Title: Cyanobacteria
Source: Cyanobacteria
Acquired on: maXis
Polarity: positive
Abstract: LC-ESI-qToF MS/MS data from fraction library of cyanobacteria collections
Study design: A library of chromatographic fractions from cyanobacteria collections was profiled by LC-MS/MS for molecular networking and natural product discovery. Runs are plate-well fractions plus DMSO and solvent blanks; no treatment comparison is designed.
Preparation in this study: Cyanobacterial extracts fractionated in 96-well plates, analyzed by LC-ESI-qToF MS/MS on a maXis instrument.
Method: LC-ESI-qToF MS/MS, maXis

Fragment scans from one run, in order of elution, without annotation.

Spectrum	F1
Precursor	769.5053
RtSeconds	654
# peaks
226.950 [999]
430.919 [589]
158.962 [578]
517.270 [460]
767.513 [410]
766.529 [342]
419.234 [326]
765.546 [309]
213.164 [303]
701.392 [303]
766.464 [292]
119.085 [286]
587.476 [281]
314.933 [275]
694.579 [275]
90.976 [270]
339.170 [270]
566.896 [270]
704.577 [270]
750.510 [270]
261.101 [264]
398.181 [258]
355.210 [253]
689.360 [253]
765.457 [253]
501.918 [241]
509.371 [241]
349.273 [236]
538.590 [236]
261.223 [230]
278.217 [230]
329.244 [230]
362.966 [230]
518.270 [230]
590.490 [230]
731.543 [230]

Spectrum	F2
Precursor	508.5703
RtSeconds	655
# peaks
441.293 [999]
437.245 [647]
128.043 [628]
471.800 [561]
506.568 [561]
506.293 [514]
155.066 [504]
226.948 [485]
149.023 [466]
284.302 [466]
421.982 [457]
433.251 [457]
421.214 [447]
505.897 [447]
156.075 [428]
358.767 [428]
282.276 [419]
227.122 [409]
442.298 [409]
462.379 [409]
466.497 [399]
465.542 [390]
438.252 [380]
371.161 [371]
214.112 [362]
256.307 [362]
339.130 [362]
471.096 [362]
504.533 [362]
270.314 [352]
490.532 [352]
147.114 [342]
251.157 [342]

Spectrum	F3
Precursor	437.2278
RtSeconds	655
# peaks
437.234 [999]
235.104 [70]
193.021 [69]
287.116 [64]
121.104 [60]
353.106 [60]
248.126 [58]
433.798 [58]
241.038 [56]
282.116 [56]
320.866 [56]
225.043 [52]
276.046 [51]
434.311 [50]
252.875 [49]
214.251 [47]
242.279 [47]
259.076 [47]
286.113 [47]
335.246 [47]
434.150 [47]
116.060 [46]
297.063 [46]
406.221 [46]
435.205 [46]
145.101 [45]
249.108 [45]
295.200 [45]
186.221 [44]
435.387 [44]
153.018 [43]
315.103 [43]
416.231 [43]
184.988 [42]
272.051 [41]
383.287 [41]

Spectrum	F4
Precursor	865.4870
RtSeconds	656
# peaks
797.514 [999]
798.517 [491]
519.290 [244]
799.526 [177]
819.495 [93]
520.293 [61]
442.295 [43]

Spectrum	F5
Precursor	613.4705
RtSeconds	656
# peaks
335.256 [999]
336.261 [591]
595.471 [564]
161.135 [524]
333.241 [449]
133.101 [444]
95.084 [417]
243.210 [408]
145.099 [391]
173.134 [391]
301.254 [369]
109.099 [328]
213.159 [328]
241.190 [324]
149.137 [320]
337.273 [289]
596.461 [289]
159.114 [280]
259.200 [266]
150.134 [253]
437.386 [253]
582.893 [244]
611.420 [244]
119.083 [240]
209.151 [240]
178.173 [235]
521.437 [235]
147.116 [231]
351.224 [231]
235.174 [226]
384.324 [226]
610.674 [226]
177.165 [222]
223.156 [222]
539.449 [222]
610.084 [222]

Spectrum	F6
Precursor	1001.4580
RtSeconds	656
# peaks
797.514 [999]
798.515 [582]
819.493 [300]
955.478 [299]
519.287 [278]
799.514 [260]
523.595 [251]
522.594 [242]
559.284 [201]
820.490 [155]
520.287 [154]
956.473 [147]
560.284 [130]
865.506 [118]
323.189 [114]
305.096 [106]
379.169 [92]
172.106 [90]
320.859 [90]
259.079 [84]
261.223 [82]
605.478 [82]
300.899 [80]
226.077 [79]
226.951 [79]
362.932 [79]
178.162 [77]
999.886 [77]
302.194 [75]
957.491 [73]
158.964 [72]
316.913 [70]
383.022 [70]
400.152 [70]
928.600 [68]
999.569 [68]

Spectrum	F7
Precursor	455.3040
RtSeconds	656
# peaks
175.010 [999]
453.237 [858]
184.885 [804]
385.249 [728]
311.900 [706]
141.138 [662]
144.104 [662]
289.094 [662]
409.214 [565]
419.750 [554]
122.102 [532]
392.169 [521]
287.144 [510]
452.253 [500]
185.890 [489]
390.271 [489]
419.251 [489]
301.161 [478]
329.128 [478]
288.923 [467]
411.346 [456]
305.155 [445]
389.353 [434]
183.171 [424]
281.064 [424]
451.809 [424]
386.248 [413]
411.972 [413]
315.173 [402]
193.040 [391]
409.335 [391]
453.292 [391]
375.197 [380]
371.167 [315]
413.267 [261]

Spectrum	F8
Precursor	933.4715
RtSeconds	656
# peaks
797.516 [999]
798.518 [563]
519.292 [210]
799.531 [197]
800.518 [106]
455.309 [67]
497.324 [62]
523.594 [60]
522.593 [59]
930.817 [49]
520.301 [48]
164.919 [41]

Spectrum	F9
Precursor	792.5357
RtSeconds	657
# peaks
519.292 [999]
613.481 [268]
792.533 [194]
520.292 [191]
335.263 [182]
497.305 [111]
614.472 [99]
336.260 [96]
261.224 [81]
789.508 [74]
728.519 [69]
477.249 [67]
749.556 [65]
145.105 [61]
320.867 [59]
226.950 [58]
158.963 [57]
592.816 [55]
247.203 [54]
659.492 [51]
109.101 [50]
498.313 [50]
694.558 [50]
523.414 [49]
735.397 [48]
531.377 [47]
727.479 [46]
386.872 [45]
539.468 [45]
149.149 [45]
233.222 [44]
333.311 [44]
406.887 [44]
595.472 [44]
135.117 [43]
319.277 [43]

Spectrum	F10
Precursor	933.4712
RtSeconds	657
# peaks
797.515 [999]
798.515 [471]
799.526 [213]
519.292 [107]
226.949 [100]
522.593 [60]
251.132 [54]
515.890 [54]
497.305 [53]
227.011 [52]
167.085 [50]
258.158 [50]
728.533 [50]
265.964 [47]
480.554 [47]
504.873 [47]
243.938 [45]
300.975 [45]
390.862 [45]
399.218 [45]
214.065 [44]
829.798 [44]
362.919 [42]
456.309 [42]
571.445 [42]
311.289 [41]
327.107 [41]
436.883 [41]

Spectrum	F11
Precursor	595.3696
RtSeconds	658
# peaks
158.963 [999]
525.286 [840]
526.288 [492]
456.870 [454]
127.034 [424]
256.967 [408]
320.879 [408]
200.103 [386]
254.942 [386]
362.927 [378]
157.078 [371]
173.073 [363]
324.005 [356]
226.952 [348]
390.854 [348]
592.380 [348]
457.836 [340]
525.353 [340]
527.300 [325]
535.330 [318]
318.076 [310]
593.392 [310]
456.829 [303]
313.332 [295]
347.168 [295]
252.872 [288]
287.117 [288]
302.195 [288]
388.848 [288]
277.082 [280]
294.935 [280]
389.231 [280]
443.193 [280]
558.553 [280]
184.890 [272]
278.249 [272]

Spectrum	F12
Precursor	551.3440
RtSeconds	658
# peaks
481.262 [999]
549.307 [659]
549.341 [611]
159.124 [582]
531.458 [562]
442.304 [514]
177.117 [504]
549.280 [504]
190.912 [495]
199.094 [495]
222.973 [495]
184.204 [485]
465.250 [485]
317.098 [475]
368.300 [466]
435.968 [456]
278.242 [446]
441.285 [446]
547.073 [446]
485.355 [437]
362.905 [427]
549.822 [427]
229.139 [417]
530.462 [417]
343.279 [407]
543.890 [407]
171.064 [398]
280.917 [398]
292.152 [398]
548.876 [398]
128.952 [388]
270.246 [388]
280.134 [388]
349.288 [388]
482.266 [388]
540.318 [388]

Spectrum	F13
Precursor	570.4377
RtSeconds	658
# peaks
226.951 [999]
294.940 [954]
158.959 [825]
362.920 [575]
522.553 [477]
110.107 [416]
538.350 [401]
422.219 [394]
503.269 [386]
363.920 [378]
481.544 [371]
482.759 [371]
362.992 [363]
364.920 [363]
412.198 [356]
528.415 [356]
376.246 [348]
505.508 [348]
159.966 [341]
291.238 [341]
540.359 [333]
236.127 [325]
247.212 [325]
281.942 [318]
340.355 [318]
406.305 [303]
265.959 [295]
430.906 [295]
531.186 [295]
254.285 [288]
437.240 [288]
567.329 [288]
568.282 [288]
250.946 [280]
156.077 [273]
121.080 [265]

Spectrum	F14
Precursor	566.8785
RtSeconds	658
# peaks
226.951 [999]
362.924 [654]
158.964 [363]
294.938 [342]
430.912 [238]
565.371 [172]
564.355 [170]
363.930 [163]
523.288 [158]
201.988 [121]
90.976 [119]
435.237 [119]
298.976 [116]
254.288 [107]
562.835 [107]
142.931 [105]
296.336 [105]
564.417 [102]
144.937 [98]
498.919 [98]
265.959 [95]
270.315 [95]
503.269 [95]
156.986 [93]
364.932 [91]
455.313 [91]
548.568 [91]
320.861 [88]
427.193 [88]
299.148 [84]
434.905 [84]
510.576 [84]
563.468 [84]
171.137 [82]
339.177 [82]
402.221 [82]

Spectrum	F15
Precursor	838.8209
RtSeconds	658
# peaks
226.949 [999]
566.882 [344]
836.562 [238]
835.556 [221]
158.962 [179]
227.951 [164]
430.918 [157]
750.516 [138]
634.888 [134]
702.870 [132]
772.516 [132]
441.306 [125]
215.059 [117]
270.982 [108]
243.212 [106]
498.903 [106]
294.947 [104]
129.995 [102]
89.069 [100]
127.050 [100]
606.904 [100]
769.577 [100]
670.801 [98]
214.951 [96]
290.902 [94]
525.337 [94]
401.204 [91]
499.901 [91]
265.957 [89]
614.283 [89]
749.477 [89]
567.452 [87]
744.902 [87]
422.784 [85]
430.972 [85]
508.573 [85]

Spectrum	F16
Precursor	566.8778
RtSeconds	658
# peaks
226.952 [999]
362.927 [830]
430.912 [792]
158.965 [406]
294.936 [406]
565.373 [154]
526.940 [118]
523.285 [108]
532.347 [108]
330.194 [106]
380.430 [106]
133.088 [104]
442.319 [104]
564.630 [103]
243.290 [101]
159.971 [97]
174.017 [95]
295.943 [95]
397.249 [95]
529.788 [95]
199.016 [93]
529.325 [93]
547.333 [91]
132.991 [89]
130.159 [87]
199.162 [87]
497.324 [85]
534.337 [84]
564.300 [84]
293.136 [82]
501.250 [80]
383.233 [78]
396.983 [78]
563.459 [78]
265.963 [76]
370.928 [76]

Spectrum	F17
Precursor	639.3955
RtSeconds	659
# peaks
283.262 [999]
569.311 [753]
570.448 [737]
185.134 [541]
162.128 [491]
261.104 [434]
504.941 [426]
629.970 [418]
247.209 [385]
431.894 [377]
231.098 [369]
296.981 [369]
571.136 [369]
135.004 [360]
161.071 [360]
256.250 [352]
327.146 [352]
376.899 [352]
465.268 [352]
635.395 [352]
243.970 [344]
513.259 [344]
607.365 [344]
186.183 [336]
612.273 [336]
228.991 [328]
252.879 [328]
309.985 [328]
352.901 [328]
459.276 [328]
570.322 [328]
158.963 [319]
188.069 [319]
566.888 [319]
571.307 [319]
233.019 [303]

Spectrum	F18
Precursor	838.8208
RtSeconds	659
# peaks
226.951 [999]
430.911 [352]
836.556 [337]
634.867 [297]
362.923 [277]
702.862 [275]
566.886 [239]
498.897 [213]
835.564 [199]
158.960 [168]
838.823 [162]
270.986 [142]
472.930 [122]
521.941 [120]
216.102 [113]
517.804 [109]
265.959 [106]
465.221 [106]
656.486 [106]
150.132 [104]
465.255 [104]
218.931 [100]
319.153 [91]
611.397 [91]
635.897 [91]
709.474 [91]
132.987 [89]
368.961 [89]
448.892 [89]
200.946 [86]
227.200 [86]
394.229 [86]
440.513 [86]
570.333 [86]
749.493 [86]
768.541 [86]

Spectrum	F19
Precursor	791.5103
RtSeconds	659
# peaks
226.950 [999]
498.314 [779]
497.316 [586]
727.460 [537]
721.492 [420]
519.296 [400]
177.128 [386]
428.906 [379]
371.296 [358]
187.146 [345]
521.323 [345]
239.056 [338]
713.530 [331]
728.485 [331]
752.579 [331]
757.993 [331]
257.232 [324]
789.550 [324]
420.896 [317]
257.101 [310]
576.966 [310]
642.411 [310]
203.053 [303]
335.256 [303]
651.581 [303]
697.545 [303]
787.862 [303]
505.406 [296]
584.913 [296]
158.970 [289]
265.958 [289]
299.073 [289]
353.290 [289]
367.038 [289]
502.386 [289]
721.532 [289]

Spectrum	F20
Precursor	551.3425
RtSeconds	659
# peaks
481.265 [999]
548.358 [387]
543.872 [286]
252.879 [281]
549.263 [281]
243.214 [269]
427.255 [269]
485.285 [264]
490.519 [264]
345.114 [258]
549.424 [258]
200.949 [247]
482.264 [247]
500.431 [247]
254.285 [241]
413.298 [236]
199.092 [230]
248.177 [230]
261.272 [230]
530.455 [230]
549.297 [225]
503.247 [219]
536.335 [219]
226.946 [213]
531.460 [213]
265.969 [208]
280.974 [208]
303.136 [208]
466.243 [208]
549.211 [208]
215.094 [202]
284.853 [202]
443.839 [202]
499.176 [202]
122.096 [196]
507.273 [196]

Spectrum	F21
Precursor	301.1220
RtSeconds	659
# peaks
301.124 [999]
184.887 [216]
185.890 [89]
252.875 [81]
283.170 [81]
257.095 [77]
243.112 [76]
299.189 [76]
104.992 [67]
206.970 [66]
299.148 [64]
154.889 [62]
233.977 [62]
299.358 [59]

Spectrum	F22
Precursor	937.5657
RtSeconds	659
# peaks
522.596 [999]
523.599 [466]
226.953 [346]
797.514 [224]
508.577 [137]
709.373 [122]
362.929 [109]
242.927 [103]
430.918 [98]
455.316 [94]
631.328 [93]
519.278 [82]
130.041 [77]
935.952 [73]
227.000 [68]
632.325 [66]
406.141 [65]
291.921 [64]
702.852 [64]
738.524 [64]
398.840 [61]
500.186 [61]
446.223 [60]
799.346 [60]
129.060 [59]
935.325 [59]
737.741 [57]
524.607 [55]
635.892 [55]
796.721 [55]
326.132 [54]
456.839 [54]
494.568 [54]
525.607 [54]
700.623 [54]
893.412 [54]

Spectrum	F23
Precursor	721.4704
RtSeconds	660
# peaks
718.813 [999]
441.243 [938]
719.817 [772]
226.951 [741]
158.964 [444]
467.266 [403]
521.306 [378]
495.286 [333]
362.918 [328]
318.873 [323]
583.865 [308]
688.413 [303]
522.300 [288]
175.101 [267]
718.976 [267]
294.197 [257]
318.290 [257]
621.407 [252]
317.898 [242]
420.363 [242]
552.402 [242]
716.667 [242]
446.891 [237]
257.207 [232]
337.287 [232]
242.924 [227]
719.924 [227]
257.060 [222]
272.203 [222]
365.268 [222]
657.258 [222]
183.176 [217]
185.181 [217]
269.230 [217]
420.889 [217]
651.725 [212]

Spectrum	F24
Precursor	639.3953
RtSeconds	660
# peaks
226.951 [999]
569.315 [865]
185.132 [835]
432.847 [820]
155.065 [805]
455.310 [746]
243.948 [701]
509.279 [686]
463.280 [671]
363.931 [656]
637.387 [656]
538.347 [641]
572.884 [641]
274.143 [626]
283.269 [626]
136.086 [611]
504.933 [611]
635.738 [611]
252.882 [597]
375.206 [597]
300.903 [582]
362.838 [582]
494.445 [582]
607.361 [567]
471.020 [552]
591.283 [552]
445.228 [537]
362.924 [522]
371.243 [522]
445.930 [522]
570.311 [447]

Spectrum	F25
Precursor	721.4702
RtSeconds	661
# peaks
718.817 [999]
441.248 [972]
521.308 [682]
522.314 [567]
442.252 [410]
719.810 [380]
183.175 [347]
447.904 [338]
226.951 [332]
685.434 [302]
243.083 [269]
258.221 [263]
657.368 [208]
167.106 [181]
430.907 [181]
523.315 [178]
159.077 [169]
337.285 [166]
363.929 [166]
441.316 [166]
495.301 [157]
289.148 [151]
220.090 [148]
542.443 [148]
704.321 [148]
257.127 [145]
362.924 [145]
257.212 [142]
131.085 [139]
293.167 [139]
583.743 [139]
651.470 [139]
653.382 [139]
719.546 [139]
651.750 [136]
200.946 [133]

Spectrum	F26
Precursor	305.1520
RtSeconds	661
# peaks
303.103 [999]
261.111 [317]
131.003 [239]
303.137 [234]
290.096 [219]
263.128 [213]
160.130 [208]
293.079 [182]
303.189 [182]

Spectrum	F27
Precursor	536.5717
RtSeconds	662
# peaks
536.577 [999]
265.962 [377]
155.035 [247]
140.959 [166]
257.212 [160]
109.103 [139]
368.396 [122]
471.820 [120]
489.807 [120]
259.942 [112]
169.082 [108]
466.222 [102]
282.304 [100]
533.373 [100]
129.987 [97]
284.236 [97]
489.327 [97]
158.963 [95]
284.347 [95]
122.098 [93]
284.293 [93]
492.152 [93]
336.918 [91]
458.954 [91]
177.110 [89]
331.850 [89]
333.955 [89]
492.536 [87]
533.299 [87]
336.801 [85]
481.280 [85]
232.987 [83]
508.488 [83]
519.435 [83]
520.398 [83]
533.552 [83]

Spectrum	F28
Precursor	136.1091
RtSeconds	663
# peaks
136.113 [999]
121.088 [321]
107.073 [183]
109.078 [81]
111.124 [68]
122.091 [66]
106.065 [62]
120.082 [47]

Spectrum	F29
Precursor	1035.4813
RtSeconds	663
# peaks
226.950 [999]
158.962 [812]
422.896 [697]
858.805 [624]
430.914 [583]
225.071 [572]
232.908 [520]
957.848 [520]
992.298 [520]
822.641 [500]
1029.972 [500]
185.037 [489]
545.155 [489]
460.906 [478]
451.997 [468]
559.590 [468]
938.580 [458]
363.919 [447]
937.571 [447]
974.199 [447]
531.290 [437]
366.177 [427]
280.140 [416]
455.315 [416]
574.342 [416]
723.256 [416]
771.494 [416]
450.978 [406]
624.893 [406]
632.336 [406]
833.456 [406]
857.523 [406]
265.966 [395]
540.908 [395]
294.935 [385]
500.895 [385]

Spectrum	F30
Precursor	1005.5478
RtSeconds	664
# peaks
937.586 [999]
938.585 [624]
939.593 [301]
659.363 [98]
959.586 [83]
660.361 [73]
940.598 [71]
961.597 [53]
362.923 [51]
838.824 [51]
421.139 [49]
523.610 [42]
797.532 [41]
540.908 [41]

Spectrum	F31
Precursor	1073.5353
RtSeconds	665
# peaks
937.586 [999]
938.587 [858]
939.589 [433]
940.594 [181]
226.950 [93]
836.553 [80]
294.938 [71]
659.357 [68]
460.888 [66]
524.814 [66]
595.227 [66]
1071.813 [66]
418.996 [62]
373.104 [60]
376.212 [60]
259.077 [59]
111.082 [58]
362.925 [58]
961.557 [57]
187.113 [55]
936.635 [54]
388.847 [53]
775.530 [53]
796.407 [53]
368.877 [51]
501.981 [51]
656.553 [51]
310.203 [50]
721.367 [50]
721.495 [50]
939.243 [50]
413.334 [49]
430.914 [49]
682.364 [49]
857.870 [49]
448.294 [48]

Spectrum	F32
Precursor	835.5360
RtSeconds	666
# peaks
579.312 [999]
580.314 [326]
226.947 [214]
833.564 [176]
737.479 [161]
523.285 [159]
581.318 [155]
738.475 [151]
765.470 [121]
566.882 [117]
481.246 [108]
495.293 [108]
496.291 [95]
772.485 [95]
535.323 [94]
737.594 [90]
775.511 [83]
634.880 [81]
771.534 [81]
766.484 [79]

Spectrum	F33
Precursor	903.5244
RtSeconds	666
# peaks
835.551 [999]
836.555 [655]
857.533 [142]
858.531 [120]
837.552 [93]
226.950 [89]
469.304 [51]
579.321 [44]
619.287 [43]
901.464 [42]
362.930 [40]
619.307 [40]

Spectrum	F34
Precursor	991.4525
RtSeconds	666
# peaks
455.307 [999]
937.578 [496]
579.334 [472]
583.849 [456]
456.305 [441]
366.184 [393]
366.911 [393]
622.392 [393]
136.084 [386]
362.924 [386]
387.318 [386]
854.760 [386]
190.132 [377]
545.302 [370]
203.910 [362]
509.592 [362]
226.948 [354]
430.910 [354]
310.118 [346]
498.927 [346]
591.276 [338]
254.120 [330]
290.173 [330]
524.818 [330]
591.504 [323]
938.623 [323]
987.725 [323]
670.431 [315]
760.728 [315]
942.525 [315]
986.512 [315]
181.125 [307]
336.260 [307]
720.885 [307]
859.496 [307]
925.632 [307]

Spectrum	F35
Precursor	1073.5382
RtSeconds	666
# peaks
937.581 [999]
938.581 [456]
835.549 [253]
939.579 [131]
362.933 [115]
347.090 [64]
430.916 [64]
940.586 [62]
1027.534 [61]
837.549 [57]
659.363 [56]
941.620 [55]
456.847 [53]
496.929 [52]
239.235 [50]
579.143 [48]
937.218 [48]
938.784 [48]
255.970 [47]
321.232 [46]
363.926 [46]
579.296 [46]
638.111 [46]
867.066 [46]
934.309 [46]
1069.659 [46]
407.023 [45]
456.932 [45]
593.276 [45]
619.284 [45]
857.560 [45]
1032.563 [45]
335.144 [44]
691.557 [44]
701.413 [44]
836.561 [44]

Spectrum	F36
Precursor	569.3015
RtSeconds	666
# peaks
362.927 [999]
226.950 [886]
430.910 [538]
567.300 [425]
302.157 [369]
243.075 [361]
374.258 [361]
282.323 [347]
307.227 [333]
431.907 [333]
363.929 [326]
455.296 [326]
526.400 [326]
452.240 [319]
333.703 [312]
566.452 [312]
158.960 [305]
260.943 [291]
294.937 [284]
411.173 [276]
511.561 [276]
284.292 [269]
257.091 [255]
566.372 [255]
567.350 [220]

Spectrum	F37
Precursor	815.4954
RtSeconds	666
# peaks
226.948 [999]
633.502 [842]
587.459 [773]
275.202 [730]
634.511 [669]
523.415 [643]
811.561 [608]
605.479 [599]
498.312 [582]
588.498 [556]
313.280 [538]
277.231 [487]
172.998 [478]
813.868 [478]
373.127 [461]
569.340 [461]
301.089 [452]
153.096 [417]
177.123 [408]
316.280 [408]
438.519 [408]
248.208 [399]
381.319 [399]
404.919 [399]
425.217 [399]
199.063 [391]
211.145 [391]
396.277 [391]
482.396 [391]
606.482 [391]
153.136 [382]
171.092 [382]
569.454 [382]
301.155 [373]
315.267 [373]
472.225 [373]

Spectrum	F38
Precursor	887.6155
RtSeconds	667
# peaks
455.314 [999]
456.322 [531]
457.321 [131]
885.563 [90]
523.603 [88]
884.537 [87]
885.332 [78]
537.173 [77]
320.872 [74]
507.412 [74]
817.525 [69]
362.932 [63]
522.604 [63]
226.954 [62]
336.168 [61]
314.266 [55]
567.310 [55]
824.547 [54]
133.083 [53]
439.511 [53]
496.907 [53]
823.603 [53]
885.615 [53]
532.508 [52]
648.785 [50]
748.519 [50]
441.494 [49]
772.550 [49]
819.564 [49]
243.942 [48]
359.185 [48]
364.921 [48]
580.393 [48]
842.681 [48]
329.157 [47]
354.892 [47]

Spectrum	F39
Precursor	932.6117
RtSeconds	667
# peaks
659.358 [999]
681.343 [438]
775.545 [334]
313.273 [331]
335.258 [252]
591.498 [220]
509.596 [203]
455.309 [173]
682.337 [171]
519.285 [158]
718.958 [156]
929.697 [156]
216.925 [141]
261.220 [139]
497.333 [139]
660.358 [139]
175.063 [136]
929.544 [136]
441.306 [134]
661.404 [131]
496.583 [124]
534.856 [124]
314.279 [121]
216.058 [119]
319.348 [111]
776.524 [111]
228.200 [109]
131.091 [106]
347.105 [106]
473.821 [106]
536.233 [106]
801.817 [106]
107.090 [104]
322.092 [104]
516.831 [104]
299.251 [101]

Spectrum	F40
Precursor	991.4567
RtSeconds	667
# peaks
226.951 [999]
455.319 [925]
456.321 [876]
836.562 [794]
835.561 [655]
770.845 [491]
508.597 [442]
441.309 [426]
273.061 [418]
812.702 [418]
848.528 [418]
362.928 [409]
330.409 [401]
566.872 [401]
558.537 [393]
633.298 [393]
849.821 [385]
988.830 [385]
145.095 [377]
294.939 [377]
730.783 [377]
281.152 [369]
787.845 [369]
728.811 [360]
326.285 [352]
457.313 [352]
848.789 [344]
336.958 [336]
618.935 [336]
787.702 [336]
690.179 [328]
915.910 [328]
483.338 [319]
314.285 [311]
367.179 [311]
694.834 [311]
